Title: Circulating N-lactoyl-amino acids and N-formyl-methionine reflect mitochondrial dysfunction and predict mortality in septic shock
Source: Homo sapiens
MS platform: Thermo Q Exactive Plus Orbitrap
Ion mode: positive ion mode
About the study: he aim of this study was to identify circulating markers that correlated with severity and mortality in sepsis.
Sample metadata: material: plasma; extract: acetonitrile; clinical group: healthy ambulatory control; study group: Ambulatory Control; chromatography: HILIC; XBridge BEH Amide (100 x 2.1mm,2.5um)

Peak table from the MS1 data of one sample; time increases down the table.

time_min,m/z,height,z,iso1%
8.13,143.092,4.1e4,-,-
8.15,113.107,4.3e5,-,-
8.15,100.076,3.3e5,1,8
8.15,85.076,1.8e5,-,-
8.15,142.086,1.7e5,-,-
8.15,74.024,9.9e4,-,-
8.15,173.103,9.4e4,-,-
8.15,73.063,7.7e4,-,-
8.15,491.167,5.6e4,-,-
8.15,130.159,5.5e4,-,-
8.15,125.107,4.8e4,-,-
8.15,218.150,3.3e4,-,-
8.17,191.139,8.2e5,1,9
8.17,114.091,4.7e5,1,9
8.17,80.049,4.0e5,-,-
8.17,144.102,4.0e5,-,-
8.17,118.123,3.7e5,-,-
8.17,205.092,2.6e5,-,-
8.17,207.051,1.6e5,-,-
8.17,85.065,1.4e5,-,-
8.17,157.108,1.4e5,-,-
8.17,143.118,1.2e5,-,-
8.17,365.188,1.0e5,-,-
8.17,303.069,9.8e4,-,-
8.17,117.102,9.7e4,-,-
8.17,345.148,8.7e4,-,-
8.17,231.069,8.6e4,-,-
8.17,351.197,8.2e4,-,-
8.17,373.179,7.7e4,-,-
8.17,327.008,7.3e4,-,-
8.17,159.095,5.8e4,-,-
8.17,131.129,5.6e4,-,-
8.17,281.087,4.7e4,-,-
8.17,128.082,4.7e4,-,-
8.17,111.092,4.5e4,-,-
8.17,213.121,4.4e4,-,-
8.17,485.144,4.4e4,-,-
8.17,239.106,4.3e4,-,-
8.17,439.203,3.9e4,-,-
8.17,126.091,3.5e4,-,-
8.17,361.121,3.2e4,-,-
8.19,183.110,6.7e5,1,8
8.19,129.102,4.1e5,1,8
8.19,359.164,2.1e5,1,15
8.19,114.066,1.9e5,-,-
8.19,97.076,1.1e5,-,-
8.19,514.096,9.8e4,-,-
8.19,199.084,6.9e4,-,-
8.19,101.107,6.7e4,-,-
8.19,375.138,6.0e4,-,-
8.19,221.066,5.4e4,-,-
8.19,463.161,4.8e4,-,-
8.19,758.567,4.7e4,1,63
8.19,499.131,4.2e4,-,-
8.19,159.610,4.1e4,-,-
8.19,399.156,3.8e4,-,-
8.19,178.035,3.7e4,-,-
8.21,99.092,4.5e5,-,-
8.21,112.076,9.0e4,-,-
8.21,479.122,4.8e4,-,-
8.21,527.251,4.5e4,-,-
8.21,293.218,3.8e4,-,-
8.21,175.157,3.8e4,-,-
8.21,290.269,3.2e4,-,-
8.23,117.074,3.8e5,-,-
8.23,74.096,3.4e5,-,-
8.23,155.079,2.6e5,-,-
8.23,289.053,1.7e5,-,-
8.23,185.069,1.1e5,-,-
8.23,273.080,1.1e5,-,-
8.23,179.128,1.1e5,-,-
8.23,98.060,1.0e5,-,-
8.23,130.081,7.4e4,-,-
8.23,477.150,6.7e4,-,-
8.23,116.066,5.3e4,-,-
8.23,337.182,5.1e4,-,-
8.23,175.140,4.0e4,-,-
8.23,276.054,3.7e4,-,-
8.23,558.060,3.4e4,-,-
8.23,171.076,3.1e4,-,-
8.23,507.126,3.0e4,-,-
8.25,311.035,1.6e5,-,-
8.25,260.197,1.2e5,-,-
8.25,275.038,5.2e4,-,-
8.25,190.157,3.2e4,-,-
8.27,357.249,9.2e4,-,-
8.27,134.094,5.9e4,-,-
8.27,116.075,4.6e4,-,-
8.27,297.041,4.4e4,-,-
8.27,171.053,4.2e4,-,-
8.29,128.071,6.0e5,1,6
8.29,119.090,7.7e4,-,-
8.29,492.114,7.7e4,-,-
8.29,82.065,5.4e4,-,-
8.29,536.078,5.3e4,-,-
8.29,287.244,3.6e4,-,-
8.29,192.050,3.5e4,-,-
8.32,139.050,3.4e4,-,-
8.38,99.092,2.7e5,-,-
8.42,175.143,1.6e5,-,-
8.42,146.980,5.3e4,-,-
8.42,116.067,4.6e4,-,-
8.42,133.092,3.9e4,-,-
8.42,133.101,3.5e4,-,-
8.49,234.918,3.9e4,-,-
8.49,309.165,2.9e4,-,-
8.51,144.927,2.5e5,-,-
8.51,164.921,4.0e4,-,-
8.51,133.102,3.5e4,-,-
8.55,186.912,8.0e4,-,-
8.55,176.141,6.0e4,-,-
8.55,168.946,5.7e4,-,-
8.55,197.126,5.1e4,-,-
8.55,158.118,3.3e4,-,-
8.55,184.920,3.0e4,-,-
8.57,130.123,8.4e4,-,-
8.59,175.138,6.2e4,-,-
8.68,175.113,9.7e4,-,-
8.85,298.187,1.2e5,1,13
8.85,487.950,1.1e5,-,-
8.88,130.050,4.9e5,-,-
8.98,405.947,1.0e5,-,-
9.00,465.968,1.5e5,1,15
9.00,302.019,1.2e5,-,-
9.00,383.965,1.0e5,1,12
9.00,324.001,8.2e4,-,-
9.00,363.036,5.0e4,-,-
9.03,130.050,5.4e5,-,-
9.03,389.973,3.8e5,-,-
9.03,159.149,6.8e4,-,-
9.03,471.976,5.6e4,-,-
9.03,467.950,3.2e4,-,-
9.05,367.991,7.6e5,-,-
9.05,147.076,6.8e5,-,-
9.05,344.014,1.6e5,-,-
9.07,365.996,5.1e4,-,-
9.07,154.061,3.9e4,-,-
9.07,445.968,3.6e4,-,-
9.11,368.994,8.5e4,-,-
9.13,712.993,5.5e4,1,33
9.18,443.986,1.1e5,-,-
9.22,734.975,4.3e4,-,-
9.24,147.076,6.3e5,-,-
9.26,390.976,4.4e4,-,-
9.26,315.065,4.3e4,-,-
9.26,423.986,3.4e4,-,-
9.26,565.927,3.2e4,-,-
9.31,147.113,8.2e5,-,-
9.33,88.076,6.7e5,-,-
9.33,331.054,1.8e5,-,-
9.35,177.087,3.0e5,-,-
9.37,315.099,4.1e4,-,-
9.39,257.074,6.4e4,-,-
9.39,119.082,3.4e4,-,-
9.41,509.932,5.3e4,-,-
9.74,142.948,6.2e5,-,-
9.78,154.061,3.6e4,-,-
9.89,142.948,6.3e5,-,-
9.91,276.196,5.4e4,1,22
9.91,318.059,3.4e4,-,-
9.96,147.113,5.1e5,-,-
9.96,147.076,4.4e5,-,-
9.96,169.058,3.3e4,-,-
9.98,122.081,9.1e5,-,-
9.98,133.097,8.1e5,-,-
9.98,142.948,6.2e5,-,-
10.00,88.076,6.7e5,-,-
10.00,114.066,1.8e5,-,-
10.15,142.948,6.3e5,-,-
10.20,154.061,3.3e4,-,-
10.31,142.939,3.5e4,-,-
10.33,158.922,7.5e4,-,-
10.33,107.967,4.7e4,-,-
10.35,122.081,8.5e5,-,-
10.35,128.953,7.4e5,-,-
10.35,156.077,6.5e5,-,-
10.35,142.948,6.5e5,-,-
10.35,220.925,2.6e5,-,-
10.37,242.907,7.5e4,-,-
10.48,142.948,6.2e5,-,-
10.51,361.020,5.3e4,-,-
10.53,339.038,1.1e5,-,-
10.55,236.899,4.8e4,-,-
10.79,175.119,9.2e5,-,-
10.79,156.077,5.4e5,-,-
10.79,133.097,4.4e5,-,-
10.97,284.889,3.1e4,-,-
11.10,142.948,6.3e5,-,-
11.10,156.077,5.0e5,-,-
11.19,298.903,4.8e4,-,-
11.21,156.077,4.9e5,-,-
11.21,124.938,3.5e4,-,-
11.32,262.907,1.0e5,-,-
11.34,142.948,6.3e5,-,-
11.45,142.948,6.3e5,-,-
11.45,114.066,1.5e5,-,-
11.52,88.076,7.0e5,-,-
11.52,340.884,4.9e4,-,-
11.80,122.081,7.6e5,-,-
11.80,88.076,7.3e5,-,-
11.80,142.948,6.0e5,-,-
11.80,300.892,7.1e4,-,-
11.80,154.061,3.6e4,-,-
11.98,88.076,7.2e5,-,-
12.00,142.948,5.5e5,-,-
12.07,89.035,8.8e4,-,-
12.13,156.077,3.5e5,-,-
12.20,88.076,7.0e5,-,-
12.22,122.081,7.2e5,-,-
12.22,114.066,1.5e5,-,-
12.35,114.066,1.4e5,-,-
12.53,215.016,3.4e5,-,-
12.53,142.061,3.7e4,-,-
12.55,276.921,5.1e4,-,-
12.59,214.032,9.7e4,-,-
12.75,114.066,1.4e5,-,-
12.75,368.999,8.2e4,-,-
12.90,114.066,1.4e5,-,-
12.92,122.081,7.4e5,-,-
12.95,88.076,7.3e5,-,-
12.97,114.066,1.3e5,-,-
12.97,203.053,6.1e4,-,-
13.03,88.076,7.2e5,-,-
13.03,122.081,7.1e5,-,-
13.12,122.081,7.3e5,-,-
13.19,108.044,6.2e4,-,-
13.21,114.066,1.5e5,-,-
13.21,103.050,5.3e4,-,-
13.21,209.073,4.3e4,-,-
13.23,115.075,3.5e4,-,-
13.30,210.061,5.1e4,-,-
13.32,88.076,7.8e5,-,-
13.32,198.943,1.6e5,-,-
13.32,114.066,1.5e5,-,-
13.32,137.133,4.5e4,-,-
13.34,126.055,9.3e4,-,-
13.34,239.106,3.6e4,-,-
13.34,85.048,3.0e4,-,-
13.34,278.954,3.0e4,-,-
13.36,128.045,3.9e4,-,-
13.36,190.107,3.1e4,-,-
13.36,130.059,2.9e4,-,-
13.39,122.081,8.4e5,-,-
13.39,104.071,2.9e5,-,-
13.39,135.080,1.9e5,-,-
13.39,144.066,7.1e4,-,-
13.39,139.050,4.5e4,-,-
13.39,127.075,4.2e4,-,-
13.41,161.024,2.0e5,-,-
13.41,119.086,1.9e5,-,-
13.41,76.039,5.2e4,-,-
13.41,153.066,3.3e4,-,-
13.41,215.093,3.2e4,-,-
13.45,118.050,9.7e4,-,-
13.45,209.990,7.6e4,-,-
13.47,106.068,5.3e4,-,-
13.49,127.075,4.2e4,-,-
13.52,347.017,1.8e5,-,-
13.52,113.060,4.5e4,-,-
13.52,132.075,3.7e4,-,-
13.52,143.107,3.1e4,-,-
13.54,84.044,5.3e5,-,-
13.54,214.090,2.6e5,-,-
13.54,176.961,1.8e5,-,-
13.54,114.066,1.5e5,-,-
13.54,168.998,5.7e4,-,-
13.54,230.990,4.6e4,-,-
13.54,188.092,4.0e4,-,-
13.56,136.076,9.7e4,-,-
13.56,224.965,8.7e4,-,-
13.56,97.065,4.3e4,-,-
13.56,254.939,3.0e4,-,-
13.60,104.107,3.8e4,-,-
13.63,81.070,5.2e4,-,-
13.65,196.951,3.0e4,-,-
13.67,155.974,4.5e5,1,4
13.67,290.906,7.7e4,-,-
13.67,85.028,4.2e4,-,-
13.69,180.087,5.4e4,-,-
13.69,98.975,3.6e4,-,-
13.71,274.932,1.1e5,-,-
13.71,286.968,3.8e4,-,-
13.71,112.039,3.1e4,-,-
13.73,124.039,1.2e5,-,-
13.73,131.118,1.2e5,-,-
13.73,122.060,1.1e5,-,-
13.73,210.988,5.3e4,-,-
13.73,129.055,3.0e4,-,-
13.76,143.070,3.6e4,-,-
13.82,96.995,2.9e4,-,-
13.84,254.975,2.6e5,-,-
13.84,316.979,5.0e4,-,-
13.84,99.044,4.7e4,-,-
13.84,288.196,3.8e4,-,-
13.84,141.091,3.6e4,-,-
13.84,138.055,3.6e4,-,-
13.84,170.081,3.3e4,-,-
13.89,132.066,8.3e4,-,-
13.89,256.973,3.3e4,-,-
13.91,173.985,1.5e5,-,-
13.91,197.001,1.1e5,-,-
14.00,127.075,4.2e4,-,-
14.02,107.070,3.2e4,-,-
14.04,208.991,8.0e5,-,-
14.04,88.058,2.0e5,-,-
14.04,263.056,1.2e5,-,-
14.04,100.039,1.0e5,-,-
14.04,240.000,9.1e4,1,21
14.04,195.088,7.2e4,-,-
14.04,240.998,6.2e4,-,-
14.04,79.021,4.9e4,-,-
14.06,174.972,7.7e4,-,-
14.06,88.039,7.5e4,-,-
14.06,501.199,5.1e4,-,-
14.06,101.060,4.7e4,-,-
14.06,158.081,4.5e4,-,-
14.11,199.009,8.6e4,-,-
14.11,317.172,6.8e4,-,-
14.13,318.939,1.5e5,1,20
14.13,191.073,1.5e5,-,-
14.13,313.983,1.4e5,1,18
14.13,295.190,1.0e5,-,-
14.13,127.075,4.1e4,-,-
14.13,333.146,4.0e4,-,-
14.13,312.987,3.8e4,-,-
14.15,250.988,4.9e4,-,-
14.17,231.066,2.4e5,-,-
14.17,165.021,8.9e4,-,-
14.17,167.037,5.4e4,-,-
14.17,317.942,3.9e4,-,-
14.19,194.118,3.1e5,1,12
14.19,229.050,3.1e5,1,8
14.19,189.058,1.5e5,1,11
14.19,261.077,6.4e4,-,-
14.19,409.200,4.8e4,-,-
14.19,334.137,4.8e4,-,-
14.19,197.988,4.7e4,-,-
14.19,245.024,3.9e4,-,-
14.19,247.040,3.9e4,-,-
14.19,457.161,3.8e4,-,-
14.19,271.227,3.7e4,-,-
14.19,222.112,3.0e4,-,-
14.22,134.118,9.4e4,-,-
14.22,155.070,7.7e4,-,-
14.22,172.097,6.7e4,-,-
14.22,288.004,5.6e4,-,-
14.22,299.258,5.6e4,-,-
14.22,182.081,5.3e4,-,-
14.22,223.045,4.5e4,-,-
14.22,127.075,4.5e4,-,-
14.22,321.240,3.8e4,-,-
14.22,202.107,3.7e4,-,-
14.24,172.133,1.1e5,-,-
14.24,217.107,9.5e4,-,-
14.24,126.066,7.8e4,-,-
14.24,185.081,6.7e4,-,-
14.24,259.061,6.3e4,-,-
14.24,155.107,4.6e4,-,-
14.24,152.071,4.5e4,-,-
14.24,120.011,4.4e4,-,-
14.24,226.107,4.1e4,-,-
14.24,155.082,3.0e4,-,-
14.26,122.071,1.7e5,-,-
14.26,136.062,1.1e5,-,-
14.26,109.101,6.5e4,-,-
14.26,149.082,5.7e4,-,-
14.26,108.056,5.0e4,-,-
14.26,95.086,4.9e4,-,-
14.26,223.064,4.3e4,-,-
14.26,192.088,3.9e4,-,-
14.26,186.149,3.8e4,-,-
14.26,161.082,3.0e4,-,-
14.28,120.056,1.9e5,-,-
14.28,339.264,1.6e5,1,22
14.28,327.008,1.1e5,-,-
14.28,316.188,1.1e5,-,-
14.28,200.165,6.6e4,-,-
14.28,220.133,5.7e4,-,-
14.28,137.071,5.6e4,-,-
14.28,173.082,4.7e4,-,-
14.28,331.002,3.7e4,-,-
14.28,135.067,3.7e4,-,-
14.28,332.162,3.4e4,-,-
14.28,159.067,3.2e4,-,-
14.28,139.075,3.1e4,-,-
14.30,329.005,1.0e5,-,-
14.30,214.180,7.3e4,-,-
14.30,199.169,5.3e4,-,-
14.30,98.984,4.0e4,-,-
14.30,163.075,3.9e4,-,-
14.30,304.248,3.7e4,-,-
14.30,294.206,3.6e4,-,-
14.30,227.175,3.3e4,-,-
14.33,228.196,1.9e5,1,15
14.33,174.077,7.2e4,-,-
14.33,399.251,6.2e4,-,-
14.33,143.118,6.1e4,-,-
14.35,149.023,4.1e5,1,9
14.35,91.054,1.7e5,-,-
14.35,279.159,1.6e5,1,17
